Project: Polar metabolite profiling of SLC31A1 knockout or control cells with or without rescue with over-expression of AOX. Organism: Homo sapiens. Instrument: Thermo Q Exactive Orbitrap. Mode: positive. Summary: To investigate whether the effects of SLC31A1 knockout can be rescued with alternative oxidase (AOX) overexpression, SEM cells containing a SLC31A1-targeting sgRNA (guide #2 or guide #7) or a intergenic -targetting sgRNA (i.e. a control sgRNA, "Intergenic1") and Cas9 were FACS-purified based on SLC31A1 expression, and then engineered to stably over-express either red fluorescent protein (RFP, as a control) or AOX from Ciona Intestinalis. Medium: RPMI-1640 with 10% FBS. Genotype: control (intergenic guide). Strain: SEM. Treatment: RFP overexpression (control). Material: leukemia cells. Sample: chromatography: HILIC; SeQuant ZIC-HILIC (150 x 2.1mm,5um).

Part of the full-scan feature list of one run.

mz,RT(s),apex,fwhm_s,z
128.959,1134,9.2e4,20,-
128.950,1134,8.0e4,14,-
96.044,1134,3.4e4,90,-
792.735,1134,2.9e4,31,-
126.128,1134,2.8e4,65,-
812.744,1134,2.7e4,23,-
464.817,1134,2.6e4,31,-
938.722,1136,3.8e4,34,-
174.076,1136,3.4e4,99,-
568.782,1138,1.4e5,37,-
838.759,1138,4.6e4,31,-
698.788,1138,4.0e4,23,-
843.743,1138,3.7e4,14,-
276.914,1138,2.9e4,31,-
776.760,1138,2.9e4,30,-
380.873,1139,4.0e5,34,-
486.838,1139,1.3e5,34,-
676.805,1139,4.6e4,27,-
720.773,1139,3.3e4,30,-
710.816,1139,3.2e4,42,-
960.697,1139,2.8e4,25,-
446.845,1141,2.8e5,31,-
552.811,1141,9.8e4,30,-
486.864,1141,9.6e4,36,-
570.845,1141,6.9e4,31,-
548.866,1141,5.8e4,31,-
636.790,1141,4.7e4,25,-
816.782,1141,4.3e4,34,-
592.801,1141,4.0e4,25,-
144.138,1141,3.8e4,87,-
694.841,1141,3.1e4,28,-
820.729,1141,3.0e4,34,-
610.860,1141,3.0e4,31,-
217.107,1141,2.7e4,12,-
800.807,1141,2.7e4,25,-
906.771,1141,2.6e4,23,-
424.863,1142,1.5e5,33,-
546.804,1142,7.1e4,42,-
632.844,1142,6.5e4,23,-
508.846,1142,6.5e4,33,-
654.826,1142,6.2e4,23,-
530.829,1142,5.3e4,28,-
286.928,1142,4.8e4,41,-
592.827,1142,4.6e4,30,-
716.825,1142,4.3e4,27,-
614.806,1142,4.2e4,28,-
900.764,1142,4.2e4,31,-
160.016,1142,3.5e4,53,-
378.878,1142,3.3e4,31,-
709.785,1142,3.3e4,19,-
782.771,1142,3.2e4,23,-
984.745,1142,3.1e4,31,-
250.988,1142,2.9e4,83,-
822.789,1142,2.8e4,22,-
674.742,1144,6.1e4,33,-
922.747,1144,3.8e4,34,-
738.808,1144,2.8e4,33,-
312.907,1144,2.6e4,39,-
328.881,1144,2.6e4,51,-
393.290,1145,3.8e4,96,-
420.866,1148,2.8e4,23,-
208.154,1152,3.7e4,90,-
658.772,1152,3.5e4,30,-
138.055,1153,2.9e4,89,-
129.139,1155,3.8e4,73,-
217.107,1158,2.6e4,55,-
89.107,1159,2.7e4,89,-
244.191,1166,8.0e4,98,1
160.181,1167,5.7e4,96,-
154.044,1169,4.9e4,92,-
161.165,1174,3.0e4,79,-
404.824,1174,2.5e4,39,-
213.099,1177,3.9e4,90,-
322.878,1177,3.8e4,41,-
234.923,1177,3.1e4,28,-
338.852,1178,3.2e4,38,-
240.931,1180,2.7e4,58,-
226.180,1183,1.1e5,99,1
202.918,1183,2.7e4,41,-
218.949,1184,8.9e4,50,-
119.040,1184,7.9e4,47,-
382.843,1184,3.0e4,36,-
214.091,1184,2.9e4,83,-
316.870,1184,2.8e4,31,-
190.107,1186,4.0e4,92,-
241.155,1186,3.8e4,95,-
300.896,1189,4.0e4,36,-
454.814,1191,3.0e4,19,-
416.830,1191,2.8e4,30,-
182.078,1194,6.4e4,63,-
340.915,1194,3.2e4,23,-
164.930,1194,3.2e4,42,-
394.846,1194,3.2e4,27,-
544.805,1194,2.9e4,31,-
296.925,1195,1.7e5,22,-
390.876,1195,7.5e4,19,1
123.040,1195,6.8e4,70,-
273.960,1195,6.7e4,17,-
186.944,1195,3.8e4,31,-
331.944,1195,2.8e4,27,-
376.837,1195,2.7e4,23,-
203.956,1195,2.6e4,28,-
179.061,1197,1.4e5,53,-
137.050,1197,8.7e4,55,-
297.959,1197,8.4e4,19,-
274.994,1197,7.7e4,13,-
438.839,1197,7.7e4,19,1
221.017,1197,7.6e4,36,-
198.001,1197,7.1e4,38,-
312.900,1197,7.0e4,30,-
422.863,1197,4.6e4,22,-
460.821,1197,4.0e4,25,-
257.038,1197,3.6e4,33,-
120.024,1197,3.4e4,50,-
360.863,1197,3.2e4,23,-
239.139,1199,1.6e5,92,1
197.017,1199,1.5e5,38,-
164.067,1199,1.3e5,73,-
180.045,1199,7.9e4,66,-
351.936,1199,6.4e4,14,-
237.993,1199,6.0e4,33,-
393.946,1199,5.8e4,13,-
375.936,1199,4.7e4,13,-
280.983,1199,3.1e4,17,-
194.085,1199,2.9e4,80,-
